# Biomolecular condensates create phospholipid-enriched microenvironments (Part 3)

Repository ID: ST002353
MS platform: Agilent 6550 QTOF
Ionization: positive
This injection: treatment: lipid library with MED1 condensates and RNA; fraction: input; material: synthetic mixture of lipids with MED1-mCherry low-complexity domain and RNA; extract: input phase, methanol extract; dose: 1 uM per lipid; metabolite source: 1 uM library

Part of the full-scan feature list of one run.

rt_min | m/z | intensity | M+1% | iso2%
5.25 | 549.417 | 2.7e4 | - | -
5.29 | 1080.799 | 3.0e4 | 58 | -
5.33 | 371.229 | 2.9e4 | - | -
5.52 | 326.204 | 2.0e4 | - | -
5.71 | 190.091 | 1.8e4 | - | -
5.78 | 1124.825 | 3.6e4 | 62 | -
5.95 | 557.414 | 2.4e4 | - | -
6.18 | 1168.850 | 3.1e4 | 68 | -
6.29 | 130.159 | 1.8e4 | - | -
6.31 | 579.428 | 3.2e4 | - | -
6.38 | 560.328 | 2.4e4 | - | -
6.41 | 210.080 | 2.7e4 | - | -
6.43 | 208.170 | 2.9e4 | - | -
6.51 | 1212.876 | 2.3e4 | - | -
6.58 | 275.175 | 2.2e4 | - | -
6.62 | 921.244 | 3.3e4 | - | -
6.62 | 317.056 | 2.0e4 | - | -
6.64 | 901.237 | 1.7e4 | - | -
6.66 | 601.441 | 3.7e4 | 72 | -
6.67 | 321.095 | 2.4e4 | - | -
6.82 | 604.354 | 2.9e4 | - | -
7.17 | 629.152 | 1.9e4 | - | -
7.25 | 648.380 | 3.0e4 | - | -
7.30 | 368.254 | 1.8e4 | - | -
7.49 | 166.087 | 3.0e4 | - | -
7.63 | 116.107 | 2.4e4 | - | -
7.63 | 224.127 | 1.7e4 | - | -
7.65 | 692.406 | 2.0e4 | - | -
7.70 | 372.078 | 1.9e4 | - | -
7.78 | 188.090 | 1.8e4 | - | -
7.82 | 155.081 | 2.4e4 | - | -
7.82 | 943.225 | 1.4e4 | - | -
7.83 | 689.493 | 3.2e4 | 69 | -
7.83 | 224.122 | 2.1e4 | - | -
7.88 | 190.090 | 2.4e4 | - | -
7.88 | 148.097 | 2.1e4 | - | -
7.88 | 275.111 | 1.7e4 | - | -
7.90 | 629.153 | 3.1e4 | - | -
7.90 | 253.134 | 1.6e4 | - | -
7.90 | 323.135 | 1.5e4 | - | -
7.92 | 270.157 | 1.3e4 | - | -
7.93 | 343.111 | 1.7e4 | - | -
7.95 | 86.096 | 1.8e4 | - | -
7.95 | 442.282 | 1.7e4 | - | -
7.95 | 408.275 | 1.6e4 | - | -
7.95 | 368.254 | 1.3e4 | - | -
8.03 | 557.097 | 2.2e4 | - | -
8.08 | 301.140 | 2.8e4 | - | -
8.08 | 711.506 | 2.1e4 | 80 | -
8.08 | 168.102 | 1.6e4 | - | -
8.10 | 122.095 | 1.9e4 | - | -
8.11 | 144.066 | 2.4e4 | - | -
8.16 | 86.096 | 2.0e4 | - | -
8.16 | 442.282 | 1.4e4 | - | -
8.16 | 408.275 | 1.2e4 | - | -
8.18 | 331.054 | 2.1e4 | - | -
8.21 | 747.535 | 3.1e4 | 87 | -
8.23 | 324.216 | 1.2e4 | - | -
8.25 | 111.091 | 1.0e4 | - | -
8.28 | 240.232 | 2.2e4 | - | -
8.29 | 346.010 | 1.0e4 | - | -
8.29 | 124.079 | 1.0e4 | - | -
8.33 | 733.519 | 1.4e4 | - | -
8.33 | 167.107 | 9.4e3 | - | -
8.35 | 314.183 | 1.7e4 | - | -
8.35 | 319.137 | 1.7e4 | - | -
8.36 | 332.184 | 3.2e4 | - | -
8.36 | 121.051 | 2.7e4 | - | -
8.36 | 425.287 | 2.3e4 | - | -
8.36 | 153.064 | 1.7e4 | - | -
8.36 | 313.237 | 1.6e4 | - | -
8.36 | 359.184 | 1.4e4 | - | -
8.36 | 167.080 | 1.2e4 | - | -
8.36 | 185.153 | 1.0e4 | - | -
8.38 | 188.091 | 1.4e4 | - | -
8.38 | 734.020 | 1.1e4 | - | -
8.39 | 214.033 | 2.3e4 | - | -
8.39 | 338.233 | 1.4e4 | - | -
8.41 | 391.019 | 2.8e4 | - | -
8.41 | 253.143 | 1.3e4 | - | -
8.44 | 769.548 | 2.1e4 | 85 | -
8.44 | 161.096 | 1.7e4 | - | -
8.44 | 146.045 | 1.5e4 | - | -
8.49 | 271.181 | 2.7e4 | - | -
8.49 | 111.054 | 1.4e4 | - | -
8.49 | 207.066 | 1.2e4 | - | -
8.51 | 315.260 | 1.6e4 | - | -
8.53 | 239.126 | 1.3e4 | - | -
8.53 | 327.289 | 1.1e4 | - | -
8.54 | 173.056 | 2.9e4 | - | -
8.54 | 420.332 | 2.7e4 | - | -
8.54 | 89.070 | 2.2e4 | - | -
8.54 | 415.212 | 2.2e4 | - | -
8.54 | 165.055 | 1.7e4 | - | -
8.54 | 163.075 | 1.1e4 | - | -
8.54 | 308.280 | 9.2e3 | - | -
8.56 | 213.185 | 2.2e4 | - | -
8.56 | 219.173 | 1.5e4 | - | -
8.56 | 195.137 | 1.2e4 | - | -
8.56 | 585.430 | 1.1e4 | - | -
8.58 | 208.166 | 2.9e4 | - | -
8.58 | 222.120 | 2.5e4 | - | -
8.58 | 196.170 | 2.1e4 | - | -
8.58 | 269.211 | 1.9e4 | - | -
8.58 | 327.209 | 1.6e4 | - | -
8.58 | 289.251 | 1.4e4 | - | -
8.58 | 249.185 | 1.2e4 | - | -
8.58 | 243.195 | 1.0e4 | - | -
8.58 | 663.454 | 9.1e3 | - | -
8.58 | 275.164 | 8.9e3 | - | -
8.58 | 250.181 | 8.4e3 | - | -
8.59 | 269.247 | 2.1e4 | - | -
8.59 | 222.148 | 1.6e4 | - | -
8.59 | 297.278 | 1.4e4 | - | -
8.59 | 259.197 | 1.2e4 | - | -
8.59 | 185.154 | 1.1e4 | - | -
8.59 | 243.161 | 1.1e4 | - | -
8.59 | 200.129 | 1.1e4 | - | -
8.59 | 279.269 | 1.0e4 | - | -
8.59 | 236.130 | 9.5e3 | - | -
8.59 | 111.044 | 8.4e3 | - | -
8.61 | 292.191 | 3.1e4 | - | -
8.61 | 241.216 | 2.3e4 | - | -
8.61 | 297.241 | 1.6e4 | - | -
8.61 | 278.182 | 1.3e4 | - | -
8.61 | 228.232 | 1.1e4 | - | -
8.61 | 303.269 | 1.1e4 | - | -
8.61 | 755.532 | 8.6e3 | - | -
8.63 | 774.590 | 3.7e4 | 32 | -
8.63 | 279.160 | 2.8e4 | - | -
8.63 | 227.163 | 2.1e4 | - | -
8.63 | 354.230 | 1.9e4 | - | -
8.63 | 265.181 | 1.3e4 | - | -
8.63 | 246.171 | 1.0e4 | - | -
8.63 | 123.082 | 1.0e4 | - | -
8.63 | 253.179 | 9.7e3 | - | -
8.63 | 181.122 | 9.3e3 | - | -
8.63 | 339.339 | 8.5e3 | - | -
8.64 | 338.342 | 3.0e4 | - | -
8.64 | 410.254 | 2.9e4 | 33 | -
8.64 | 209.155 | 2.9e4 | - | -
8.64 | 299.258 | 1.4e4 | - | -
8.64 | 89.035 | 1.2e4 | - | -
8.64 | 261.084 | 1.2e4 | - | -
8.64 | 346.010 | 1.1e4 | - | -
8.64 | 349.346 | 8.5e3 | - | -
8.64 | 145.097 | 8.3e3 | - | -
8.64 | 305.271 | 7.8e3 | - | -
8.66 | 238.144 | 3.0e4 | - | -
8.66 | 227.200 | 2.6e4 | - | -
8.66 | 792.628 | 2.3e4 | 61 | -
8.66 | 266.212 | 2.3e4 | - | -
8.66 | 394.259 | 2.1e4 | 37 | -
8.66 | 255.232 | 1.9e4 | - | -
8.66 | 226.189 | 1.8e4 | - | -
8.66 | 241.181 | 1.8e4 | - | -
8.66 | 342.227 | 1.7e4 | - | -
8.66 | 391.284 | 1.5e4 | - | -
8.66 | 250.988 | 1.5e4 | - | -
8.66 | 428.266 | 1.4e4 | - | -
8.66 | 283.264 | 1.4e4 | - | -
8.66 | 271.227 | 1.3e4 | - | -
8.66 | 171.138 | 1.3e4 | - | -
8.66 | 442.280 | 1.3e4 | - | -
8.66 | 280.191 | 1.3e4 | - | -
8.66 | 284.295 | 1.2e4 | - | -
8.66 | 257.177 | 1.2e4 | - | -
8.66 | 269.175 | 1.1e4 | - | -
8.66 | 328.213 | 1.0e4 | - | -
8.66 | 162.004 | 1.0e4 | - | -
8.66 | 72.080 | 8.6e3 | - | -
8.66 | 185.118 | 8.5e3 | - | -
8.66 | 303.199 | 8.3e3 | - | -
8.66 | 355.320 | 8.1e3 | - | -
8.66 | 354.285 | 8.1e3 | - | -
8.66 | 247.226 | 8.0e3 | - | -
8.68 | 263.235 | 3.2e4 | - | -
8.68 | 307.300 | 2.4e4 | - | -
8.68 | 353.233 | 2.3e4 | - | -
8.68 | 249.221 | 2.1e4 | - | -
8.68 | 335.331 | 2.0e4 | - | -
8.68 | 149.060 | 1.9e4 | - | -
8.68 | 199.169 | 1.7e4 | - | -
8.68 | 265.253 | 1.6e4 | - | -
8.68 | 143.118 | 1.5e4 | - | -
8.68 | 285.241 | 1.5e4 | - | -
8.68 | 210.118 | 1.5e4 | - | -
8.68 | 327.255 | 1.2e4 | - | -
8.68 | 256.263 | 1.1e4 | - | -
8.68 | 275.237 | 1.0e4 | - | -
8.68 | 176.103 | 9.9e3 | - | -
8.68 | 341.304 | 8.8e3 | - | -
8.68 | 232.154 | 8.4e3 | - | -
8.68 | 238.180 | 8.4e3 | - | -
8.68 | 212.167 | 7.7e3 | - | -
8.68 | 372.078 | 7.6e3 | - | -
8.68 | 280.162 | 7.0e3 | - | -
8.69 | 295.187 | 3.7e4 | - | -
8.69 | 277.251 | 2.2e4 | - | -
8.69 | 255.194 | 1.7e4 | - | -
8.69 | 236.166 | 1.6e4 | - | -
8.69 | 276.192 | 1.6e4 | - | -
8.69 | 313.273 | 1.4e4 | - | -
8.69 | 254.175 | 1.4e4 | - | -
8.69 | 285.172 | 9.3e3 | - | -
8.69 | 251.130 | 8.8e3 | - | -
8.69 | 214.087 | 8.0e3 | - | -
8.69 | 196.135 | 7.9e3 | - | -
8.69 | 372.241 | 7.8e3 | - | -
8.69 | 286.238 | 7.6e3 | - | -
8.69 | 421.335 | 7.3e3 | - | -
8.71 | 149.023 | 3.1e4 | - | -
8.71 | 309.172 | 1.7e4 | - | -
8.71 | 309.205 | 1.5e4 | - | -
8.71 | 341.198 | 1.4e4 | - | -
8.71 | 215.128 | 1.3e4 | - | -
8.71 | 301.229 | 1.0e4 | - | -
8.71 | 219.063 | 8.7e3 | - | -
8.71 | 281.174 | 8.3e3 | - | -
8.71 | 64.015 | 8.1e3 | - | -
8.72 | 206.079 | 2.3e4 | - | -
8.72 | 217.083 | 1.7e4 | - | -
8.72 | 791.562 | 1.3e4 | 88 | -
8.72 | 267.195 | 1.3e4 | - | -
8.72 | 169.088 | 9.5e3 | - | -
8.72 | 256.192 | 7.9e3 | - | -
8.72 | 292.273 | 7.7e3 | - | -
8.72 | 327.078 | 6.1e3 | - | -
8.74 | 208.170 | 2.1e4 | - | -
8.74 | 363.166 | 9.1e3 | - | -
8.74 | 313.145 | 8.5e3 | - | -
8.74 | 281.138 | 7.3e3 | - | -
8.76 | 358.212 | 2.6e4 | - | -
8.76 | 146.045 | 1.8e4 | - | -
8.76 | 324.216 | 1.1e4 | - | -
8.76 | 273.180 | 9.7e3 | - | -
8.76 | 270.172 | 6.8e3 | - | -
8.78 | 167.093 | 3.0e4 | - | -
8.78 | 169.170 | 1.2e4 | - | -
8.78 | 342.060 | 9.1e3 | - | -
8.78 | 156.079 | 8.0e3 | - | -
8.78 | 309.279 | 6.5e3 | - | -
8.78 | 580.131 | 6.5e3 | - | -
8.78 | 363.361 | 6.2e3 | - | -
8.79 | 296.212 | 6.9e3 | - | -
8.79 | 141.065 | 6.2e3 | - | -
8.81 | 197.154 | 1.7e4 | - | -
8.81 | 213.149 | 1.4e4 | - | -
8.81 | 58.064 | 9.5e3 | - | -
8.81 | 376.211 | 9.2e3 | - | -
8.81 | 281.248 | 6.6e3 | - | -
8.81 | 235.204 | 5.5e3 | - | -
8.82 | 144.066 | 3.0e4 | - | -
8.82 | 267.159 | 1.6e4 | - | -
8.82 | 226.075 | 8.4e3 | - | -
8.82 | 612.093 | 7.8e3 | - | -
8.82 | 201.113 | 5.9e3 | - | -
8.84 | 162.077 | 1.8e4 | - | -
8.84 | 95.085 | 8.6e3 | - | -
8.84 | 141.113 | 8.0e3 | - | -
8.84 | 97.074 | 7.2e3 | - | -
8.84 | 137.096 | 6.0e3 | - | -
8.84 | 634.077 | 5.9e3 | - | -
8.84 | 148.096 | 5.6e3 | - | -
8.84 | 250.222 | 5.6e3 | - | -
8.86 | 148.061 | 3.4e4 | - | -
8.86 | 202.180 | 8.7e3 | - | -
8.87 | 444.224 | 8.6e3 | - | -
8.87 | 197.119 | 7.3e3 | - | -
8.87 | 194.081 | 6.1e3 | - | -
8.87 | 355.241 | 6.1e3 | - | -
8.87 | 281.210 | 5.9e3 | - | -
8.89 | 426.213 | 2.9e4 | 29 | -
8.89 | 215.067 | 2.2e4 | - | -
8.89 | 410.219 | 2.1e4 | 27 | -
8.89 | 371.317 | 1.4e4 | - | -
8.89 | 153.063 | 1.2e4 | - | -
8.89 | 212.022 | 7.5e3 | - | -
8.89 | 155.106 | 7.5e3 | - | -
8.89 | 42.032 | 7.1e3 | - | -
8.89 | 458.240 | 6.4e3 | - | -
8.89 | 119.087 | 5.8e3 | - | -
8.89 | 214.121 | 5.4e3 | - | -
8.89 | 182.080 | 5.1e3 | - | -
8.89 | 341.241 | 4.9e3 | - | -
8.91 | 283.225 | 1.7e4 | - | -
8.91 | 287.230 | 1.4e4 | - | -
8.91 | 276.192 | 1.3e4 | - | -
8.91 | 205.159 | 1.2e4 | - | -
8.91 | 245.182 | 6.1e3 | - | -
8.91 | 247.130 | 5.3e3 | - | -
8.91 | 358.299 | 4.7e3 | - | -
8.92 | 191.105 | 1.1e4 | - | -
8.92 | 104.070 | 8.7e3 | - | -
8.92 | 416.218 | 5.9e3 | - | -
8.92 | 413.271 | 5.9e3 | - | -
8.92 | 169.123 | 5.5e3 | - | -
8.92 | 240.163 | 5.1e3 | - | -
8.92 | 233.115 | 4.7e3 | - | -
8.94 | 102.091 | 1.9e4 | - | -
8.94 | 285.208 | 1.4e4 | - | -
8.94 | 282.279 | 1.1e4 | - | -
8.94 | 308.188 | 9.4e3 | - | -
8.94 | 299.162 | 8.4e3 | - | -
8.94 | 166.090 | 6.7e3 | - | -
8.94 | 252.166 | 6.3e3 | - | -
8.94 | 218.140 | 6.1e3 | - | -
8.94 | 241.145 | 5.8e3 | - | -
8.94 | 289.143 | 5.3e3 | - | -
8.94 | 308.220 | 5.2e3 | - | -
8.96 | 323.185 | 1.6e4 | - | -
8.96 | 299.224 | 1.2e4 | - | -
8.96 | 922.010 | 1.1e4 | - | -
8.96 | 359.184 | 7.9e3 | - | -
8.96 | 813.573 | 7.5e3 | 96 | -
8.96 | 195.108 | 6.4e3 | - | -
8.96 | 278.260 | 6.4e3 | - | -
8.96 | 274.198 | 5.3e3 | - | -
8.97 | 114.066 | 2.4e4 | - | -
8.97 | 154.086 | 2.2e4 | - | -
8.97 | 307.200 | 1.3e4 | - | -
8.97 | 379.250 | 1.1e4 | - | -
8.97 | 335.147 | 1.1e4 | - | -
8.97 | 229.180 | 9.3e3 | - | -
8.97 | 211.132 | 8.8e3 | - | -
8.97 | 183.076 | 8.3e3 | - | -
8.97 | 430.248 | 7.9e3 | - | -
8.97 | 337.235 | 6.6e3 | - | -
8.97 | 372.078 | 6.4e3 | - | -
8.97 | 179.108 | 6.4e3 | - | -
8.97 | 266.181 | 5.3e3 | - | -
8.97 | 270.212 | 4.7e3 | - | -
8.99 | 120.065 | 3.4e4 | - | -
8.99 | 255.123 | 2.8e4 | - | -
8.99 | 709.016 | 9.6e3 | - | -
8.99 | 713.012 | 9.4e3 | - | -
8.99 | 412.235 | 9.4e3 | - | -
8.99 | 376.994 | 8.1e3 | - | -
8.99 | 210.155 | 6.9e3 | - | -
8.99 | 363.362 | 6.3e3 | - | -
8.99 | 647.102 | 6.0e3 | - | -
8.99 | 444.258 | 5.1e3 | - | -
9.01 | 740.464 | 3.3e4 | 37 | -
9.01 | 364.099 | 2.0e4 | - | -
9.01 | 269.139 | 2.0e4 | - | -
9.01 | 257.211 | 1.2e4 | - | -
9.01 | 711.013 | 9.9e3 | - | -
9.01 | 341.273 | 9.7e3 | - | -
9.01 | 396.244 | 7.1e3 | - | -
9.01 | 256.233 | 5.0e3 | - | -
9.02 | 253.044 | 1.7e4 | - | -
9.02 | 426.288 | 9.9e3 | - | -
9.02 | 227.129 | 7.3e3 | - | -
9.02 | 167.081 | 7.0e3 | - | -
9.02 | 399.250 | 6.6e3 | - | -
9.02 | 289.139 | 6.2e3 | - | -
9.02 | 374.363 | 6.1e3 | - | -
9.02 | 201.113 | 5.9e3 | - | -
9.02 | 363.251 | 5.7e3 | - | -
9.02 | 218.136 | 5.7e3 | - | -
9.02 | 292.226 | 5.6e3 | - | -
9.02 | 344.230 | 5.5e3 | - | -
9.02 | 353.340 | 4.6e3 | - | -
9.02 | 375.364 | 4.5e3 | - | -
9.04 | 209.190 | 2.1e4 | - | -
9.04 | 402.235 | 1.7e4 | - | -
9.04 | 238.225 | 1.1e4 | - | -
9.04 | 208.127 | 8.9e3 | - | -
9.04 | 213.088 | 8.4e3 | - | -
9.04 | 180.101 | 7.7e3 | - | -
9.04 | 365.243 | 7.3e3 | - | -
9.04 | 329.272 | 7.1e3 | - | -
9.04 | 339.228 | 7.0e3 | - | -
9.04 | 372.346 | 6.9e3 | - | -
9.04 | 459.270 | 6.4e3 | - | -
9.04 | 316.253 | 6.2e3 | - | -
9.04 | 207.135 | 5.6e3 | - | -
9.04 | 137.061 | 5.6e3 | - | -
9.04 | 284.226 | 5.0e3 | - | -
9.04 | 217.120 | 4.8e3 | - | -
9.06 | 219.100 | 3.1e4 | - | -
9.06 | 235.170 | 1.8e4 | - | -
9.06 | 150.076 | 1.7e4 | - | -
9.06 | 235.059 | 1.6e4 | - | -
9.06 | 289.115 | 1.0e4 | - | -
9.06 | 273.208 | 9.4e3 | - | -
9.06 | 255.158 | 9.2e3 | - | -
9.06 | 357.271 | 7.7e3 | - | -
9.06 | 234.185 | 7.7e3 | - | -
9.06 | 342.302 | 7.3e3 | - | -
9.06 | 178.108 | 7.0e3 | - | -
9.06 | 299.182 | 6.7e3 | - | -
9.06 | 214.184 | 6.6e3 | - | -
9.06 | 285.136 | 6.3e3 | - | -
9.06 | 183.138 | 6.2e3 | - | -
9.06 | 127.075 | 5.6e3 | - | -
9.06 | 356.308 | 5.6e3 | - | -
9.06 | 298.277 | 5.5e3 | - | -
9.06 | 358.297 | 5.3e3 | - | -
9.06 | 179.142 | 4.9e3 | - | -
